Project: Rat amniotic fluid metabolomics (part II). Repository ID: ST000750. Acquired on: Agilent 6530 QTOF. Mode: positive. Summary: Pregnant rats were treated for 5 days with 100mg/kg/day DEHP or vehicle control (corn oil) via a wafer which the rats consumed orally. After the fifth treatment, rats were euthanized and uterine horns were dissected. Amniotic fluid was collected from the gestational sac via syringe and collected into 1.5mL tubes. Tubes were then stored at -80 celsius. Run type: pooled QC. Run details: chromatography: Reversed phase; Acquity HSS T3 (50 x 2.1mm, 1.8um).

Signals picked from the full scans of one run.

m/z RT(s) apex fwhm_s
472.278 368 6.5e3 4
319.166 369 4.5e3 5
559.310 370 5.7e3 4
263.140 371 1.2e4 5
292.646 371 6.5e3 4
444.252 371 7.7e3 4
415.231 371 4.4e3 3
391.713 373 5.6e3 4
114.128 379 7.8e3 5
160.134 380 3.0e4 5
319.182 381 5.0e3 5
186.053 381 4.3e3 4
171.100 382 1.2e4 7
146.061 382 5.1e3 5
385.126 382 4.4e3 6
375.190 383 4.3e3 4
129.983 383 4.0e3 22
274.630 383 1.8e4 4
532.286 383 7.9e3 4
246.651 383 6.6e3 4
554.268 383 5.2e3 3
90.056 384 3.0e4 5
318.146 386 4.5e3 4
508.288 386 4.7e3 4
597.335 386 4.4e3 5
232.147 387 7.9e3 5
388.220 389 4.4e3 4
529.093 390 4.3e3 3
129.980 391 4.2e3 7
211.131 393 8.1e3 4
153.128 393 4.4e3 4
353.665 394 1.6e4 5
236.113 394 1.0e4 4
712.337 394 5.5e3 3
690.352 394 4.7e3 4
668.373 395 2.0e4 4
171.100 395 5.2e3 5
619.289 395 8.0e3 5
779.382 395 4.9e3 7
401.186 396 7.9e3 8
